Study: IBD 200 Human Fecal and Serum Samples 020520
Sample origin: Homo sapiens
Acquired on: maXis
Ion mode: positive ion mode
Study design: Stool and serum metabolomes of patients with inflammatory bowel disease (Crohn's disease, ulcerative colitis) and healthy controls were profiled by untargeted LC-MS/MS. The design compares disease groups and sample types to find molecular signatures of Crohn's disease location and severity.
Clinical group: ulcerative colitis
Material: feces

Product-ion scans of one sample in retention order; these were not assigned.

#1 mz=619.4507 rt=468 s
strong (>30%): 477.9898 540.0063 558.0190
medium (5-30%): 165.0925 331.9568 393.9738 413.9784 415.9730 455.9892 457.9846 475.9909 541.0090
weak (<5%): 80.9475 168.0033 197.0818 204.9759 212.9215 289.9455 290.9377 291.9398 322.2654 329.9632 336.9571 349.9601 351.9590 353.9560 354.9569 391.9724 456.9963 478.9988 485.3566 494.0035 559.0147 602.0289

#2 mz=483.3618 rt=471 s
strong (>30%): 123.0407 181.0491 181.0835 206.9511 247.0629 251.1197 319.2564 481.3237 481.3678

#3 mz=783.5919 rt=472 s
strong (>30%): 355.2638 357.2774
medium (5-30%): 339.2666 356.2674 358.2843 359.2891 373.2711 374.2784 711.5451 729.5460 730.5518 747.5496 779.5082
weak (<5%): 135.1159 137.0592 165.0881 195.1409 215.1778 261.1874 263.0225 291.1632 295.1447 295.2429 311.1533 311.2671 325.1225 327.1476 337.2606 340.2731 375.2852 391.2791 712.5367 713.5413 731.5503

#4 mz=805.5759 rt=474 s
strong (>30%): 137.0579 218.9277 226.9566 237.1120 245.0409 253.1051 309.1394 346.8519 437.1983

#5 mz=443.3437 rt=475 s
strong (>30%): 95.0878 107.0859 111.0826 123.0809 133.1024 139.0736 145.0968 147.1177 161.1312 165.0914 175.1487 191.0642 215.1799
medium (5-30%): 81.0740 83.0880 166.0971 221.1551 247.1650 357.2794

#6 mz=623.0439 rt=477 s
strong (>30%): 477.9902 540.0063 558.0163
medium (5-30%): 269.9385 289.9428 331.9539 351.9584 353.9547 393.9703 413.9756 415.9720 455.9897 475.9948 541.0091 559.0292
weak (<5%): 125.9920 290.9270

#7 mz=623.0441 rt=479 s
strong (>30%): 477.9904 540.0049
medium (5-30%): 125.9911 291.9383 331.9549 393.9738 413.9735 415.9722 455.9869 457.9872 475.9963 478.9935 541.0085 558.0160
weak (<5%): 269.9383 289.9436 351.9626 352.9464 353.9563 373.9665 559.0246

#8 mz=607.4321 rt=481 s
strong (>30%): 165.0915
medium (5-30%): 121.1017 149.0637 166.0941 200.9506 293.1492 311.1506 432.3959 471.3453 605.3222 605.4194

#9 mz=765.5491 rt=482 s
strong (>30%): 90.9776 226.9524 437.1919

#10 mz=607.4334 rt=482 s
strong (>30%): 165.0917
medium (5-30%): 137.0569 166.0949 431.3957
weak (<5%): 111.1202 145.0990 193.0828 195.1090 200.8775 604.4061

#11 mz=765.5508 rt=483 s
strong (>30%): 237.1110 311.1419 345.1464 485.4052 763.3829

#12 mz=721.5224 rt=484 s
strong (>30%): 378.9257 437.2015

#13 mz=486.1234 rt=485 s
strong (>30%): 80.9478 135.0817 207.1760 237.1097 335.2982 348.2970 391.0378 483.2531 484.3911

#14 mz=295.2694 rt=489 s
strong (>30%): 67.0553 81.0708 83.0859 91.0552 93.0701 95.0857 105.0700 109.1010 119.0853 133.1017
medium (5-30%): 69.0692 78.0433 79.0546 84.0905 85.0663 92.0584 94.0703 97.0651 97.1012 98.1068 107.0858 109.0657 110.1046 120.0889 121.1034 123.0796 135.1176 147.1173 149.1332 161.1313 163.1482 175.1477 179.0650 189.1638 245.2295 263.2412

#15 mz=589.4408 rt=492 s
strong (>30%): 80.9515 97.0669 115.0749 249.1053 265.1000 587.4252

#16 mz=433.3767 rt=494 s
strong (>30%): 151.0759
medium (5-30%): 83.0858 90.9781 95.0888 123.0811 135.0807 152.0777 158.9640 163.1494 165.0908 177.0905 177.1283 191.1059 205.1216
weak (<5%): 57.0692 69.0705 81.0692 123.0402 125.0634 163.0773 206.1303 226.9533 295.2968

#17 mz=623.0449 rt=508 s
strong (>30%): 477.9886 540.0074 558.0171
medium (5-30%): 331.9541 351.9573 393.9704 413.9781 415.9716 455.9865 475.9923 541.0096
weak (<5%): 457.9811

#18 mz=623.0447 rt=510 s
strong (>30%): 477.9894 540.0062 558.0189
medium (5-30%): 329.9563 331.9541 351.9592 373.9612 393.9701 413.9822 415.9713 455.9886 457.9838 475.9946 541.0085
weak (<5%): 478.9869 602.0226

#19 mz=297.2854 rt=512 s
strong (>30%): 69.0710 79.0544 81.0705 83.0853 93.0703 95.0857 97.0658 97.1013 107.0856 109.1007 121.1019 135.1176 149.1338
medium (5-30%): 67.0555 73.0652 77.0409 82.0734 83.0498 91.0546 105.0447 105.0700 111.0809 122.1060 123.1163 125.0953 139.1148 153.1309 163.1494 205.1956 237.1093 265.2566
weak (<5%): 55.0493 112.0854 119.0879 123.0792 177.1603

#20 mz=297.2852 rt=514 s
strong (>30%): 69.0704 79.0548 81.0702 83.0863 93.0705 95.0863 97.0651 97.1017 107.0856 109.1017 121.1015 135.1173
medium (5-30%): 55.0550 67.0546 70.0736 73.0658 77.0388 83.0496 91.0549 94.0739 95.0482 96.0895 105.0450 105.0727 111.0805 111.1166 122.1050 123.1194 125.0960 139.1110 149.1322 163.1490
weak (<5%): 65.0396 71.0864 98.0692 150.1401

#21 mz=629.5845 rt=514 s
strong (>30%): 247.2423 265.2532 297.2801
medium (5-30%): 109.1015 123.1182 149.1332 195.1734 248.2463 266.2577 298.2807
weak (<5%): 81.0711 83.0875 97.0657 97.1011 107.0863 111.0800 111.1178 121.1024 123.0416 135.1176 139.1086 143.1070 150.1354 153.1295 163.1490 167.1419 167.1802 171.1416 177.1638 181.1619 191.1785 199.1722 209.1911 223.2067 223.2454 299.2825

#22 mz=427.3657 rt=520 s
strong (>30%): 165.0914
medium (5-30%): 137.0970 149.0948 151.0748 166.0955 175.1129 177.0925 191.1076 203.1069 205.1233
weak (<5%): 69.0699 71.0862 83.0884 90.9776 97.1009 121.0630 121.1042 133.0995 135.0783 135.1180 146.9989 151.1478 159.1180 163.1121 177.1307 179.1049 187.1089 189.1251 192.1078 203.1416 206.1295 219.1390 231.1386 233.1636 245.1522 253.1030

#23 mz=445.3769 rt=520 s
strong (>30%): 165.0910
medium (5-30%): 93.0703 109.1007 111.1188 139.0751 149.0965 151.0732 159.1241 161.0951 163.1124 165.0564 166.0974 177.0920 177.1250 189.0899 190.0985 191.1067 201.1265 201.1686 203.1071 203.1430 205.1224 219.1357 375.2268 427.3568
weak (<5%): 135.0816 149.1384 187.1491 197.0775 231.1371

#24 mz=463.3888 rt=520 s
strong (>30%): 165.0918
medium (5-30%): 83.0887 149.0966 163.1109 166.0942 177.0923 191.1078 203.1081 205.1243 219.1380 231.1375 427.3557
weak (<5%): 69.0713 95.0869 97.1037 109.1023 123.0407 139.0748 150.1010 159.1165 175.1116 179.1070 185.1340 189.0963 201.1286 202.1298 203.1430 204.1058 206.1250 213.1252 216.1120 217.1224 234.1557 247.1728 289.2182 428.3573

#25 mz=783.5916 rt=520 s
strong (>30%): 355.2640 356.2666 485.3613
medium (5-30%): 123.0392 137.0614 158.9643 175.1468 213.1647 245.1498 293.1386 321.1305 323.1458 337.2483 351.1795 357.2770 358.2852 373.2772 486.3648 711.5430 729.5453 730.5508 780.5436
weak (<5%): 324.1492

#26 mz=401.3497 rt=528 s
strong (>30%): 137.0598 177.0911
medium (5-30%): 79.0566 109.0672 121.0656 138.0625 163.0769 178.0922 191.1082
weak (<5%): 46.0735 123.0800 151.0757 159.0819 163.1145 165.0884 300.0822

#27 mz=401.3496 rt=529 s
strong (>30%): 137.0596
medium (5-30%): 121.0627 138.0634 151.0766 163.0753 177.0923 191.1064
weak (<5%): 69.0701 70.0747 91.0560 109.0658 109.1023 116.9756 120.0846 179.0702

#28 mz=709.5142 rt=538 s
strong (>30%): 123.0427 137.0565 158.9632 200.9521 237.1108 249.1124 249.1807 311.1523 327.2313 337.2314 413.1791

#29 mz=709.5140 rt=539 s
strong (>30%): 123.0414 124.0484 137.0611 184.8870 193.0886 195.0971 200.9529 209.0799 221.1149 237.1421 279.1215 295.1465 309.1264 337.2381 349.1998 371.1358 423.1987

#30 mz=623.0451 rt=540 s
strong (>30%): 477.9912 540.0056 558.0182
medium (5-30%): 331.9542 353.9528 393.9705 413.9774 415.9706 455.9857 475.9925 541.0085
weak (<5%): 226.9491 292.9242 349.9630 351.9608 373.9679 457.9831

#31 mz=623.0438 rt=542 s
strong (>30%): 477.9903 540.0056 558.0156
medium (5-30%): 311.9486 329.9593 331.9522 351.9611 393.9697 413.9781 415.9725 455.9906 457.9882 475.9945 478.9810 541.0109
weak (<5%): 123.0402 289.9420

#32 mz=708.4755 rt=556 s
strong (>30%): 123.0407 124.0446 137.0592 139.0758 195.0996 216.9281 221.1152 226.9492 395.2143 404.9125 705.3475 705.4860

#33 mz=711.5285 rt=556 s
strong (>30%): 708.4656 708.9661 709.4781 709.9765
medium (5-30%): 123.0419 137.0579 183.0646 197.0797 200.9524 249.1583 263.1260 303.2422 337.2393 369.1919 409.2211 441.3362 446.8078 709.3940

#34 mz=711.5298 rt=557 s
strong (>30%): 337.2357 708.4600 708.9616 709.4637
medium (5-30%): 123.0428 219.1420 228.9615 237.1090 242.8430 306.2355 338.2366

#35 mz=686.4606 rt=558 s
strong (>30%): 279.2319 297.2451 357.2809
medium (5-30%): 123.0410 261.2218 280.2353 281.2451 315.2520 316.2556 339.2721 355.2582 356.2733 358.2762 373.2784 374.2746 379.2096 439.2249 510.0139 683.3554

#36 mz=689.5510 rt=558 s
strong (>30%): 279.2321 357.2810 686.4472 686.9519 687.4548
medium (5-30%): 137.0580 163.1520 181.1596 200.9538 216.9373 226.9564 237.1138 261.2243 280.2362 281.2523 282.8923 297.2416 309.2583 337.2526 355.2627 358.2847 623.3463 685.4261 687.9418
weak (<5%): 123.0387 165.0884 179.0713 209.0822 265.1017 281.0973 298.2415 340.2780 429.3194 491.3123

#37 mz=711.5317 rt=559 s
strong (>30%): 90.9766 123.0411 181.0839 337.2385 338.2489 491.3111 541.2557 708.4591
medium (5-30%): 158.9682 164.0812 184.8941 193.0883 200.9519 226.9561 323.1423 375.2254 383.1664 708.9725 709.3696 709.4799

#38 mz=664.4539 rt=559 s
strong (>30%): 193.0844 226.9530 394.8863 495.2750 607.3970 608.3956 661.4440 662.4089 662.4608
medium (5-30%): 179.0679 267.1241 367.1725 551.3449 630.3982 661.3594 661.5569

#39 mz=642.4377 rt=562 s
strong (>30%): 165.0554 225.0651 239.0909 295.1484 329.1606 367.1917 537.6602 639.3146 639.3629

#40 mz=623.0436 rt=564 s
strong (>30%): 477.9876 540.0043 558.0145 620.4123
medium (5-30%): 125.9935 331.9593 333.9466 393.9697 413.9767 415.9670 455.9900 475.9950 478.9834 541.0098 620.9112 621.4148
weak (<5%): 287.9469 289.9437 373.9655 391.9699 457.9820
